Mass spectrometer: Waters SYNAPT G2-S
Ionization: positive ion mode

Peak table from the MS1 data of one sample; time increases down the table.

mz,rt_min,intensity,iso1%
291.120,2.54,2.2e3,-
366.119,2.54,2.0e3,-
159.117,2.54,1.9e3,-
355.099,2.54,1.8e3,-
465.134,2.54,1.7e3,-
463.121,2.54,1.6e3,-
231.102,2.54,1.6e3,-
415.157,2.54,1.6e3,-
465.172,2.54,1.5e3,-
325.161,2.54,1.4e3,-
261.074,2.54,1.3e3,-
175.076,2.54,9.1e2,-
417.169,2.54,9.0e2,-
277.142,2.54,8.6e2,-
209.154,2.54,8.5e2,-
346.131,2.62,2.8e3,-
215.104,2.62,1.9e3,-
235.094,2.62,1.9e3,-
281.136,2.62,1.8e3,-
195.100,2.62,1.7e3,-
167.107,2.62,1.7e3,-
253.141,2.62,1.7e3,-
131.086,2.62,1.6e3,-
453.172,2.62,1.6e3,-
264.123,2.62,1.6e3,-
109.102,2.62,1.3e3,-
183.101,2.68,2.8e3,-
161.133,2.68,1.3e3,-
237.111,2.68,1.2e3,-
171.117,2.68,8.4e2,-
105.070,2.76,2.8e3,-
317.155,2.76,2.1e3,-
175.112,2.76,1.5e3,-
249.147,2.76,1.3e3,-
245.117,2.76,9.6e2,-
276.126,2.82,6.6e2,-
274.105,2.90,1.9e3,-
251.090,2.90,1.6e3,-
131.050,2.90,1.2e3,-
307.115,2.96,2.4e3,-
111.081,2.96,2.1e3,-
201.164,2.96,1.2e3,-
171.150,2.96,7.5e2,-
189.091,3.01,2.1e3,-
125.096,3.01,1.2e3,-
157.101,3.01,1.2e3,-
143.086,3.01,1.0e3,-
123.117,3.01,9.9e2,-
297.166,3.01,9.9e2,-
449.141,3.01,7.7e2,-
203.143,3.01,5.0e2,-
163.113,3.09,2.3e3,-
323.158,3.09,2.1e3,-
123.081,3.09,1.9e3,-
187.075,3.09,1.7e3,-
467.151,3.09,1.5e3,-
129.068,3.09,1.2e3,-
153.069,3.09,1.1e3,-
251.163,3.09,9.3e2,-
370.130,3.09,7.4e2,-
152.987,3.09,6.6e2,-
177.091,3.15,2.7e3,-
295.188,3.15,1.6e3,-
271.096,3.15,7.7e2,-
306.134,3.15,7.7e2,-
481.217,3.23,1.2e3,-
209.940,3.23,7.2e2,-
210.114,3.23,5.6e2,-
203.070,3.29,2.2e3,-
231.100,3.29,1.4e3,-
245.079,3.29,1.2e3,-
136.931,3.29,1.1e3,-
210.119,3.29,7.9e2,-
192.109,3.29,5.8e2,-
277.105,3.37,2.4e3,-
409.182,3.37,2.1e3,-
287.147,3.37,1.9e3,-
259.096,3.37,1.6e3,-
337.164,3.37,1.5e3,-
233.154,3.37,1.4e3,-
141.984,3.37,6.6e2,-
225.044,3.43,2.8e3,-
452.197,3.43,2.2e3,-
455.224,3.43,2.1e3,-
203.108,3.43,1.2e3,-
229.142,3.43,9.3e2,-
195.138,3.43,7.9e2,-
294.138,3.43,6.3e2,-
469.180,3.49,2.8e3,-
447.197,3.49,2.3e3,-
427.230,3.49,7.8e2,-
286.921,3.49,5.0e2,-
309.167,3.57,1.6e3,-
244.097,3.57,1.1e3,-
408.134,3.57,9.3e2,-
110.976,3.57,5.4e2,-
285.131,3.57,4.7e2,-
401.141,3.63,1.6e3,-
423.129,3.63,1.2e3,-
264.126,3.63,1.1e3,-
229.082,3.71,2.4e3,-
167.107,3.71,2.0e3,-
298.049,3.71,2.0e3,-
173.079,3.71,1.6e3,-
267.156,3.71,1.4e3,-
221.117,3.71,1.2e3,-
165.055,3.77,2.6e3,-
161.097,3.77,1.8e3,-
379.136,3.77,1.1e3,-
147.044,3.77,7.8e2,-
179.070,3.77,6.6e2,-
313.162,3.84,1.9e3,-
173.133,3.84,1.5e3,-
199.181,3.84,1.5e3,-
263.126,3.84,1.3e3,-
443.153,3.84,1.1e3,-
281.099,3.84,9.0e2,-
290.858,3.84,3.9e2,-
326.195,3.90,2.5e3,-
421.146,3.90,1.6e3,-
154.967,3.90,1.5e3,-
335.147,3.90,9.6e2,-
131.951,3.90,7.2e2,-
245.117,3.90,7.1e2,-
222.960,3.90,3.0e2,-
252.128,3.96,5.7e2,-
351.142,4.04,2.8e3,-
189.091,4.04,2.0e3,-
507.148,4.04,1.4e3,-
296.034,4.04,1.2e3,-
411.125,4.04,8.8e2,-
454.210,4.04,6.6e2,-
523.253,4.04,6.5e2,-
349.096,4.10,2.0e3,-
467.151,4.10,2.0e3,-
151.076,4.10,1.7e3,-
281.070,4.10,9.9e2,-
203.142,4.10,3.7e2,-
397.146,4.18,2.6e3,-
140.069,4.18,2.1e3,-
159.117,4.24,2.1e3,-
223.132,4.24,1.9e3,-
237.110,4.24,1.7e3,-
128.063,4.24,1.4e3,-
143.086,4.24,1.3e3,-
232.997,4.24,1.3e3,-
201.128,4.24,1.2e3,-
157.102,4.24,1.0e3,-
183.117,4.24,9.9e2,-
297.078,4.24,9.0e2,-
207.138,4.24,7.1e2,-
427.159,4.24,6.4e2,-
268.097,4.24,4.8e2,-
341.193,4.24,4.5e2,-
249.148,4.32,2.3e3,-
257.117,4.32,2.2e3,-
141.019,4.32,1.8e3,-
163.112,4.32,1.7e3,-
460.113,4.32,1.7e3,-
229.155,4.32,1.2e3,-
145.063,4.32,1.2e3,-
132.082,4.32,1.1e3,-
109.102,4.32,9.5e2,-
235.097,4.32,8.1e2,-
181.122,4.32,7.4e2,-
187.112,4.32,6.5e2,-
123.044,4.32,6.5e2,-
281.136,4.32,6.0e2,-
393.138,4.32,5.2e2,-
153.070,4.32,5.0e2,-
451.156,4.38,2.6e3,-
195.138,4.38,2.1e3,-
323.146,4.38,1.3e3,-
463.113,4.38,1.0e3,-
124.956,4.38,3.7e2,-
203.070,4.44,1.5e3,-
173.097,4.44,1.2e3,-
233.153,4.44,1.2e3,-
284.071,4.51,2.4e3,-
382.071,4.51,2.4e3,-
219.138,4.51,2.1e3,-
165.128,4.51,1.9e3,-
175.112,4.51,1.8e3,-
356.242,4.51,1.8e3,-
446.086,4.51,1.7e3,-
177.128,4.51,1.6e3,-
266.060,4.51,1.5e3,-
211.132,4.51,1.4e3,-
295.188,4.51,1.3e3,-
205.122,4.51,1.3e3,-
387.162,4.51,1.1e3,-
407.107,4.51,1.0e3,-
453.103,4.51,1.0e3,-
459.117,4.51,9.2e2,-
129.070,4.51,9.0e2,-
414.269,4.51,8.3e2,-
159.029,4.51,7.4e2,-
191.072,4.51,4.9e2,-
163.076,4.57,2.8e3,-
453.210,4.57,2.2e3,-
283.163,4.57,6.3e2,-
173.079,4.57,5.2e2,-
217.105,4.57,5.2e2,-
195.087,4.57,4.6e2,-
291.121,4.65,2.6e3,-
273.110,4.65,2.0e3,-
235.132,4.65,1.8e3,-
126.972,4.65,1.8e3,-
287.918,4.65,4.7e2,-
187.127,4.65,4.3e2,-
405.115,4.71,1.3e3,-
486.233,4.71,1.0e3,-
142.967,4.71,9.5e2,-
192.923,4.71,9.0e2,-
114.971,4.71,8.3e2,-
269.911,4.71,8.2e2,-
307.152,4.71,6.2e2,-
196.912,4.71,5.1e2,-
214.918,4.71,4.9e2,-
247.890,4.71,3.2e2,-
291.157,4.79,1.4e3,-
223.169,4.79,1.2e3,-
209.940,4.79,7.9e2,-
209.928,4.79,7.2e2,-
488.132,4.79,5.4e2,-
156.891,4.79,4.5e2,-
282.223,4.79,3.2e2,-
307.116,4.85,2.2e3,-
537.229,4.85,2.2e3,-
165.091,4.85,1.6e3,-
471.183,4.85,8.2e2,-
309.083,4.85,4.4e2,-
135.993,4.85,4.0e2,-
101.941,4.85,3.9e2,-
307.862,4.85,3.8e2,-
207.111,4.85,3.7e2,-
313.162,4.85,3.3e2,-
309.187,4.91,2.7e3,-
385.146,4.91,2.4e3,25
318.227,4.91,2.4e3,-
197.081,4.91,2.3e3,-
208.944,4.91,1.7e3,-
130.967,4.91,1.6e3,-
263.128,4.91,1.3e3,-
421.109,4.91,1.1e3,-
137.060,4.91,7.3e2,-
389.815,4.91,3.0e2,-
116.952,4.91,2.7e2,-
149.097,4.98,2.1e3,-
325.067,4.98,1.8e3,-
370.221,4.98,1.8e3,-
131.086,4.98,1.6e3,-
121.102,4.98,1.4e3,-
467.189,4.98,1.3e3,-
125.987,4.98,1.3e3,-
471.222,4.98,1.2e3,-
177.055,4.98,1.0e3,-
102.955,4.98,3.1e2,-
201.887,4.98,2.6e2,-
207.102,5.04,2.8e3,-
299.200,5.04,1.7e3,-
405.115,5.04,1.7e3,-
316.211,5.04,1.5e3,-
236.939,5.04,1.3e3,-
181.086,5.04,1.2e3,-
158.962,5.04,1.2e3,-
305.101,5.04,1.1e3,-
286.920,5.04,7.2e2,-
449.143,5.04,5.9e2,-
181.072,5.04,5.1e2,-
117.935,5.12,1.2e3,-
181.933,5.12,9.7e2,-
309.936,5.12,8.8e2,-
236.170,5.12,6.1e2,-
149.024,5.12,5.2e2,-
179.917,5.12,5.1e2,-
184.885,5.12,4.1e2,-
179.064,5.12,3.2e2,-
429.172,5.18,2.3e3,-
191.941,5.18,1.9e3,-
112.956,5.18,1.7e3,-
218.928,5.18,1.7e3,-
151.923,5.18,1.6e3,-
250.900,5.18,1.4e3,-
217.159,5.18,1.2e3,-
192.949,5.18,1.2e3,-
144.992,5.18,6.7e2,-
191.071,5.18,6.3e2,-
193.918,5.18,5.8e2,-
266.915,5.18,5.1e2,-
223.907,5.18,5.1e2,-
188.938,5.18,4.3e2,-
102.014,5.18,3.4e2,-
133.065,5.26,2.2e3,-
245.894,5.26,1.9e3,-
209.939,5.26,1.1e3,-
159.957,5.26,7.7e2,-
270.907,5.26,5.0e2,-
199.180,5.26,4.1e2,-
345.179,5.32,2.3e3,23
267.055,5.32,9.9e2,-
141.959,5.32,8.3e2,-
222.959,5.32,5.1e2,-
108.081,5.32,4.7e2,-
246.894,5.32,4.3e2,-
169.101,5.32,3.2e2,-
229.156,5.32,2.4e2,-
254.023,5.37,2.8e3,-
239.059,5.37,2.4e3,-
123.081,5.37,1.6e3,-
245.077,5.37,1.2e3,-
210.034,5.37,8.6e2,-
150.915,5.37,3.8e2,-
115.055,5.45,2.6e3,-
407.130,5.45,2.1e3,28
167.918,5.45,1.6e3,-
440.075,5.45,9.8e2,-
306.190,5.45,9.3e2,-
168.103,5.45,8.4e2,-
149.907,5.45,5.3e2,-
473.198,5.51,2.1e3,-
137.096,5.51,1.7e3,-
111.969,5.51,3.5e2,-
332.000,5.59,1.1e3,-
290.858,5.59,5.8e2,-
224.097,5.59,5.7e2,-
431.124,5.59,4.3e2,-
425.141,5.65,2.3e3,-
373.146,5.65,2.2e3,-
452.192,5.65,2.2e3,-
486.232,5.73,2.1e3,-
130.050,5.73,1.3e3,-
317.148,5.73,5.8e2,-
447.123,5.73,5.1e2,-
360.184,5.79,2.3e3,-
409.182,5.79,1.8e3,-
211.132,5.79,1.4e3,-
239.128,5.79,1.1e3,-
231.100,5.79,8.6e2,-
327.168,5.85,1.6e3,-
467.187,5.85,1.2e3,-
221.116,5.85,8.5e2,-
530.250,5.85,6.8e2,-
335.146,5.85,5.5e2,-
122.028,5.85,4.7e2,-
217.122,5.93,2.4e3,-
389.229,5.93,1.9e3,-
309.131,5.93,1.7e3,-
236.169,5.93,1.2e3,-
488.249,5.93,1.1e3,-
205.122,5.99,2.3e3,-
163.112,5.99,2.1e3,-
411.198,5.99,2.0e3,-
161.060,5.99,1.9e3,-
173.097,5.99,1.7e3,-
149.060,5.99,1.3e3,-
223.132,5.99,6.5e2,-
427.157,6.07,2.3e3,-
332.231,6.13,2.8e3,-
507.257,6.13,2.7e3,-
105.070,6.13,2.7e3,-
171.081,6.13,2.1e3,-
129.069,6.13,1.7e3,-
560.306,6.13,1.1e3,-
155.086,6.13,8.7e2,-
152.062,6.13,7.1e2,-
527.244,6.21,2.4e3,-
303.158,6.21,2.2e3,-
135.081,6.21,2.1e3,-
301.182,6.21,1.8e3,-
397.256,6.21,1.8e3,-
335.184,6.21,1.2e3,-
311.182,6.21,1.1e3,-
233.116,6.27,2.5e3,-
290.178,6.27,2.4e3,-
221.154,6.27,2.3e3,-
429.173,6.27,2.3e3,-
333.242,6.27,1.9e3,-
203.143,6.27,1.6e3,-
239.164,6.27,1.5e3,-
233.154,6.27,1.3e3,-
379.174,6.27,7.9e2,-
325.199,6.33,2.2e3,-
171.118,6.33,1.6e3,-
522.235,6.33,1.5e3,-
259.132,6.33,1.2e3,-
191.144,6.33,1.0e3,-
279.157,6.41,2.5e3,-
273.185,6.41,1.6e3,-
551.283,6.41,1.4e3,-
481.204,6.47,2.8e3,-
232.997,6.47,2.6e3,-
265.142,6.47,2.6e3,-
285.184,6.47,2.6e3,-
247.169,6.47,2.6e3,-
533.236,6.47,2.4e3,-
393.224,6.47,2.3e3,-
441.173,6.47,2.3e3,-
249.185,6.47,2.2e3,-
463.193,6.47,2.2e3,-
